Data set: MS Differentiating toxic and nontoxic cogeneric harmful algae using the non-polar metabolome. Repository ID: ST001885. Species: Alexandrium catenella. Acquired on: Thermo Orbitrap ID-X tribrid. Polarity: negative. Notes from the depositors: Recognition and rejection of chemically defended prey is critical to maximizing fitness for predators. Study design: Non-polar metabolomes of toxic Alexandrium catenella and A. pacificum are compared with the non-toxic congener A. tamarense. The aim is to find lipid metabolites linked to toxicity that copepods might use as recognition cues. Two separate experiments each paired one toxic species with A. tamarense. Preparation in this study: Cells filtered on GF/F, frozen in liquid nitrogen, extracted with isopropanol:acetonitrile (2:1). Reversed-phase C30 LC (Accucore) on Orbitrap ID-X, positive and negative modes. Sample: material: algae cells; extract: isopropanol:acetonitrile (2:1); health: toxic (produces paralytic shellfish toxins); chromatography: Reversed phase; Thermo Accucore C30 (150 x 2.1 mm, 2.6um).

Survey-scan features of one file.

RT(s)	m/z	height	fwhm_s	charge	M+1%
240	981.488	2.5e5	4	1	62
240	1035.627	1.4e5	4	1	76
240	909.535	1.0e5	3	1	83
241	911.482	1.7e5	4	1	75
241	784.574	9.9e4	4	-	-
241	829.547	9.3e4	6	-	-
241	949.570	2.9e5	4	1	65
241	912.582	1.9e5	5	-	-
241	914.598	9.5e4	3	1	81
241	581.420	8.9e4	6	-	-
241	933.539	8.5e4	11	1	72
241	1318.317	8.4e4	3	1	78
241	686.476	8.0e4	4	-	-
242	917.544	1.9e5	8	1	75
242	850.569	1.1e5	3	-	-
242	401.005	9.6e4	10	-	-
242	792.286	8.7e4	4	-	-
243	1025.254	4.0e5	4	1	81
243	649.449	2.7e5	4	1	41
243	889.578	2.1e5	4	1	56
243	896.626	8.7e4	4	1	55
243	338.988	8.5e4	33	-	-
243	761.498	8.3e4	2	-	-
243	866.561	8.0e4	4	-	-
243	875.562	2.1e5	4	1	25
243	969.524	1.1e5	8	1	58
243	1173.762	1.1e5	3	1	80
243	699.465	1.0e5	4	-	-
244	602.479	1.1e5	6	-	-
244	964.606	9.9e4	17	-	-
244	433.012	8.9e4	16	-	-
244	910.561	8.5e4	6	-	-
244	561.419	1.3e5	5	-	-
244	1594.115	9.0e4	4	-	-
244	988.710	8.4e4	6	-	-
245	1221.783	2.0e5	4	1	91
245	408.991	8.8e4	22	-	-
245	1175.777	8.4e4	2	1	85
245	651.026	8.4e4	25	-	-
245	746.467	2.9e5	8	-	-
245	700.477	2.0e5	8	1	50
245	1603.100	8.2e4	3	-	-
246	1588.036	4.7e5	3	1	77
246	796.594	2.5e5	4	1	41
246	549.527	2.3e5	4	1	36
246	1041.545	1.9e5	5	1	69
246	963.603	1.8e5	12	-	-
246	1048.504	1.2e5	3	-	-
246	1610.018	1.2e5	4	1	126
246	449.007	8.1e4	6	-	-
246	160.842	8.0e4	3	-	-
246	199.805	4.7e5	4	-	-
246	689.488	3.2e5	4	1	35
246	1381.007	2.8e5	3	1	81
246	797.516	2.0e5	4	-	-
246	667.527	1.8e5	5	1	46
246	929.489	1.7e5	6	1	39
246	882.559	1.7e5	4	1	55
246	1593.110	1.2e5	4	-	-
246	1448.034	1.1e5	3	1	113
246	1015.529	1.0e5	3	1	76
246	873.537	1.0e5	2	-	-
246	933.575	8.5e4	3	1	67
247	971.503	4.6e5	4	1	76
247	495.454	3.9e5	5	1	33
247	731.489	3.9e5	4	1	65
247	759.518	3.6e5	5	1	49
247	172.830	1.6e5	3	-	-
247	168.836	1.5e5	4	-	-
247	995.632	1.3e5	4	1	76
247	201.802	1.2e5	4	-	-
247	1009.591	1.2e5	3	1	75
247	174.829	1.1e5	3	-	-
247	991.580	1.0e5	5	-	-
247	155.865	1.0e5	3	-	-
247	595.022	9.0e4	12	-	-
247	463.022	8.9e4	18	-	-
248	170.833	2.9e5	3	-	-
248	1151.955	2.3e5	3	1	63
248	774.500	2.0e5	4	-	-
248	935.554	1.7e5	4	1	44
248	721.460	1.2e5	4	1	51
248	651.532	1.0e5	6	-	-
248	153.868	8.5e4	4	-	-
248	1571.055	2.9e5	4	1	105
248	702.490	2.4e5	3	-	-
248	200.859	1.5e5	6	-	-
248	845.467	1.3e5	6	-	-
248	1250.955	1.1e5	3	1	90
248	664.388	8.8e4	3	-	-
249	817.548	1.6e5	4	1	58
249	747.470	1.6e5	7	-	-
249	1059.592	1.4e5	3	1	75
249	649.479	1.4e5	7	-	-
249	893.545	1.2e5	7	1	47
249	600.440	1.2e5	4	-	-
249	1342.003	1.1e5	3	1	93
249	892.534	1.0e5	5	-	-
249	938.528	9.4e4	2	1	91
249	811.514	8.8e4	5	-	-
249	880.550	8.0e4	6	-	-
249	999.534	1.5e5	7	-	-
249	1230.982	1.5e5	3	1	64
249	1597.070	1.4e5	3	1	75
249	992.584	9.6e4	4	-	-
249	889.529	8.8e4	5	-	-
250	812.509	3.2e5	4	1	61
250	776.532	3.2e5	4	1	39
250	1600.078	3.1e5	4	1	109
250	173.435	1.5e5	7	-	-
250	415.001	8.6e4	35	-	-
250	495.029	8.2e4	9	-	-
250	1125.713	2.2e5	4	1	67
250	958.513	9.6e4	4	-	-
250	839.527	9.4e4	3	-	-
250	856.511	9.3e4	4	-	-
250	762.508	9.0e4	4	-	-
251	936.515	4.7e5	4	1	48
251	887.517	1.1e5	5	-	-
251	858.610	8.9e4	3	-	-
251	367.019	8.0e4	33	-	-
251	326.988	9.0e4	31	-	-
251	194.989	8.6e4	28	-	-
252	728.507	2.6e5	6	1	41
252	764.567	2.6e5	3	1	42
252	391.001	1.7e5	23	-	-
252	665.511	1.1e5	9	-	-
252	383.014	1.0e5	14	-	-
252	563.032	8.0e4	37	-	-
253	861.560	2.4e5	7	1	63
253	583.414	2.0e5	4	-	-
253	823.499	1.0e5	3	-	-
253	273.017	9.7e4	22	-	-
253	906.556	8.7e4	4	-	-
253	714.544	8.4e4	4	-	-
253	838.569	5.0e5	4	1	50
253	800.545	4.0e5	4	1	45
253	946.549	1.2e5	6	1	86
253	915.545	1.1e5	4	-	-
253	963.586	8.9e4	6	-	-
253	497.025	8.2e4	47	-	-
254	792.561	2.3e5	4	1	38
254	838.551	1.9e5	4	1	52
254	765.572	1.4e5	3	-	-
254	583.038	1.0e5	94	-	-
254	451.002	8.9e4	25	-	-
254	724.573	4.3e5	5	1	52
254	620.489	2.9e5	4	1	51
254	924.551	1.5e5	4	1	67
254	813.490	1.4e5	4	-	-
254	358.994	1.4e5	17	-	-
254	1178.831	1.1e5	4	1	81
254	688.477	9.6e4	6	-	-
255	846.610	2.5e5	4	1	57
255	758.579	1.7e5	5	1	51
255	353.004	9.8e4	19	-	-
255	711.484	8.1e4	8	-	-
255	917.544	2.7e5	6	1	73
255	908.611	1.7e5	5	1	49
255	832.616	1.5e5	4	1	39
255	743.452	1.4e5	5	1	44
255	849.513	1.1e5	13	-	-
255	609.484	1.0e5	4	-	-
255	593.082	8.4e4	15	-	-
256	383.353	2.4e5	13	-	-
256	1029.597	2.2e5	5	1	63
256	674.468	1.7e5	4	-	-
256	610.505	1.4e5	4	-	-
256	819.484	1.4e5	6	-	-
256	789.511	1.0e5	4	-	-
256	527.463	9.3e4	5	-	-
256	1043.561	9.2e4	6	1	62
256	479.091	8.8e4	18	-	-
256	787.514	3.2e5	6	-	-
256	821.467	2.7e5	5	1	56
256	828.621	2.1e5	4	1	57
256	707.489	1.7e5	4	1	46
256	933.517	1.0e5	4	-	-
256	1057.577	9.8e4	4	1	85
256	834.541	9.0e4	4	-	-
256	810.538	8.9e4	4	-	-
257	911.520	2.5e5	5	1	58
257	750.500	2.0e5	4	-	-
257	872.553	1.1e5	4	-	-
257	1092.700	8.7e4	2	1	61
257	1153.971	1.9e5	4	1	55
257	807.546	1.7e5	4	-	-
257	1121.334	1.2e5	4	-	-
257	1241.724	1.1e5	4	1	79
257	843.561	9.3e4	9	1	85
258	663.495	2.7e5	6	1	48
258	681.542	1.9e5	7	-	-
258	666.456	9.0e4	4	-	-
259	922.551	3.9e5	4	1	50
259	968.541	2.1e5	4	1	42
259	1355.720	2.0e5	6	1	67
259	844.535	1.7e5	4	-	-
259	874.530	1.1e5	5	1	74
259	806.543	2.9e5	5	-	-
259	487.020	1.5e5	16	-	-
259	758.488	1.3e5	5	-	-
259	866.600	1.2e5	4	1	47
259	351.007	8.9e4	8	-	-
260	823.558	5.1e5	5	1	49
260	813.494	1.4e5	4	1	51
260	212.911	1.4e5	14	-	-
260	305.003	9.0e4	9	-	-
260	452.998	8.0e4	27	-	-
260	767.504	1.4e5	4	1	48
260	755.531	1.4e5	5	1	55
260	218.989	8.5e4	12	-	-
260	682.545	8.2e4	7	-	-
261	793.468	3.0e5	4	1	50
261	714.508	1.6e5	4	1	58
261	417.017	8.8e4	31	-	-
261	299.099	4.3e5	17	-	-
261	699.516	2.4e5	6	1	42
262	345.104	2.2e5	16	-	-
262	633.485	2.2e5	4	-	-
262	521.470	2.1e5	7	1	41
262	1041.545	1.8e5	8	1	72
262	537.018	1.0e5	6	-	-
262	405.071	1.0e5	17	-	-
262	403.001	8.0e4	25	-	-
262	933.539	4.6e5	5	1	65
262	869.500	3.2e5	4	1	62
262	743.532	2.1e5	5	1	42
262	248.961	2.1e5	5	-	-
262	774.495	1.6e5	4	1	65
262	971.555	1.1e5	6	1	61
262	706.537	1.1e5	3	-	-
262	341.145	1.0e5	19	-	-
262	660.521	8.3e4	3	-	-
263	1470.013	4.9e5	3	1	101
263	749.473	2.9e5	3	1	58
263	1498.007	1.5e5	3	1	85
263	849.535	1.2e5	4	1	49
263	1290.987	8.5e4	3	1	90
264	916.583	4.3e5	5	1	51
264	564.463	3.2e5	4	-	-
264	725.532	2.1e5	4	1	38
264	719.452	2.0e5	4	1	41
264	483.454	1.8e5	6	1	40
264	525.454	1.7e5	4	1	42
264	999.535	1.3e5	6	1	89
264	852.584	9.3e4	4	-	-
264	835.538	9.1e4	4	-	-
264	836.582	3.1e5	5	1	57
264	1347.958	1.9e5	3	1	85
264	174.956	1.4e5	8	-	-
264	1356.002	1.2e5	4	-	-
264	633.035	1.0e5	25	-	-
264	766.505	9.8e4	2	-	-
264	156.981	8.3e4	9	-	-
264	667.472	8.3e4	4	-	-
265	660.501	5.2e5	3	1	36
265	1167.987	1.7e5	4	1	79
265	659.505	1.5e5	3	-	-
265	579.026	1.0e5	11	-	-
265	822.537	9.7e4	4	-	-
265	772.522	3.5e5	4	1	37
265	876.551	2.8e5	6	1	45
265	1185.995	2.7e5	3	1	91
265	173.435	1.7e5	8	-	-
265	614.496	1.6e5	3	-	-
265	1043.561	1.4e5	5	1	73
265	642.490	1.4e5	3	-	-
265	997.519	1.1e5	5	1	74
265	734.499	1.1e5	3	-	-
265	770.480	1.0e5	4	-	-
265	882.683	9.9e4	2	-	-
265	218.989	9.0e4	23	-	-
265	713.492	8.8e4	2	-	-
265	479.034	8.6e4	14	-	-
265	597.017	8.1e4	47	-	-
266	815.506	4.1e5	7	1	38
266	367.264	3.0e5	7	1	37
266	746.488	3.0e5	7	1	39
266	910.590	2.3e5	5	-	-
266	676.492	1.4e5	5	1	62
266	784.496	1.2e5	3	-	-
266	551.034	1.1e5	6	-	-
266	621.484	9.4e4	6	-	-
266	636.277	2.1e5	4	-	-
266	915.546	1.9e5	8	1	49
266	469.030	1.6e5	4	-	-
266	531.027	9.9e4	20	-	-
266	368.999	8.3e4	50	-	-
267	986.522	2.4e5	9	1	36
267	689.511	1.9e5	6	1	51
267	233.005	8.3e4	11	-	-
267	767.532	1.8e5	6	1	44
267	724.402	1.4e5	4	-	-
267	911.594	1.2e5	5	-	-
268	1213.984	2.8e5	3	1	75
268	1522.060	1.8e5	3	1	119
268	706.435	1.4e5	4	-	-
268	732.525	9.8e4	7	-	-
268	883.493	9.0e4	7	-	-
269	688.425	2.8e5	3	1	43
269	837.529	2.7e5	3	1	53
269	909.509	1.6e5	5	1	59
269	231.932	1.0e5	4	-	-
269	1193.668	1.0e5	6	1	66
269	965.418	9.8e4	2	-	-
269	1577.097	9.5e4	3	-	-
269	485.274	2.9e5	3	-	-
269	439.252	2.7e5	3	-	-
269	1548.076	2.5e5	2	1	72
269	728.514	1.5e5	3	-	-
269	170.833	1.3e5	3	-	-
269	1007.612	1.0e5	10	1	54
270	863.545	3.7e5	3	1	72
270	666.404	3.6e5	3	1	36
270	819.530	3.4e5	3	1	62
270	1080.634	3.4e5	4	1	73
270	602.455	2.5e5	3	1	46
270	965.618	1.7e5	4	1	85
270	967.634	1.6e5	7	1	80
270	941.561	1.5e5	4	1	90
270	923.554	1.3e5	2	-	-
270	1342.024	1.3e5	2	-	-
270	788.508	1.2e5	3	-	-
270	787.503	1.2e5	4	-	-
270	168.836	1.0e5	3	-	-
270	977.496	9.6e4	3	-	-
270	481.013	8.0e4	24	-	-
270	985.519	4.0e5	8	-	-
270	991.634	2.7e5	4	1	80
270	963.603	2.5e5	3	1	65
270	523.359	2.1e5	4	-	-
270	505.351	1.7e5	3	-	-
270	1068.637	1.4e5	3	-	-
270	937.588	1.4e5	3	1	61
270	1001.551	1.3e5	3	1	88
270	843.560	1.1e5	5	1	66
270	1077.671	1.0e5	4	1	75
270	156.981	9.7e4	7	-	-
270	479.352	9.6e4	3	-	-
270	975.447	8.6e4	4	-	-
270	951.621	8.6e4	8	-	-
271	771.451	4.3e5	3	1	55
271	1017.650	3.2e5	4	1	60
271	159.975	3.0e5	4	-	-
271	917.618	2.0e5	4	1	65
271	933.539	2.0e5	4	1	62
271	731.558	1.5e5	3	-	-
271	1001.639	1.4e5	5	1	69
271	731.522	1.3e5	8	-	-
271	1067.633	1.3e5	4	-	-
271	1393.997	1.2e5	2	-	-
271	799.530	1.2e5	2	-	-
271	522.363	1.2e5	5	-	-
271	1386.009	1.1e5	3	-	-
271	987.525	1.1e5	4	-	-
271	737.498	1.0e5	5	-	-
271	549.359	9.8e4	3	-	-
271	680.436	9.5e4	3	-	-
271	841.581	8.9e4	9	-	-
271	1027.566	4.9e5	5	1	76
271	739.516	3.6e5	3	1	60
271	1133.966	9.5e4	3	-	-
271	991.580	9.5e4	6	1	68
272	293.176	3.8e5	8	1	22
272	578.478	2.7e5	4	1	41
272	631.458	2.3e5	5	1	39
272	679.432	1.3e5	5	-	-
272	702.508	9.7e4	5	-	-
272	977.637	9.4e4	8	-	-
272	875.553	1.8e5	5	-	-
272	833.523	1.4e5	4	-	-
272	1700.255	9.9e4	3	1	83
272	1222.963	8.8e4	3	1	100
273	1178.955	4.8e5	4	1	85
273	1297.943	2.7e5	4	1	73
273	1485.102	2.1e5	4	1	90
273	862.597	1.9e5	4	1	47
273	815.514	1.5e5	4	1	65
273	971.554	1.1e5	6	-	-
273	795.563	1.1e5	5	-	-
273	1008.601	1.1e5	5	1	78
273	1243.934	9.8e4	4	-	-
273	1027.656	8.8e4	7	-	-
274	845.546	3.3e5	6	1	42
274	674.468	1.4e5	5	-	-
274	1029.597	8.8e4	8	1	57
274	1271.926	8.6e4	4	1	100
274	1104.794	8.3e4	5	-	-
274	1296.947	8.1e4	3	-	-
274	781.519	1.8e5	4	1	44
274	761.494	1.6e5	9	-	-
274	840.582	1.1e5	6	-	-
274	703.503	1.0e5	7	1	51
275	1269.950	2.1e5	6	1	105
275	1601.168	1.6e5	4	1	84
275	1295.024	1.2e5	4	1	115
275	868.577	1.2e5	4	-	-
275	959.626	9.9e4	16	-	-
275	1323.942	9.8e4	4	1	105
275	1139.730	8.9e4	3	1	65
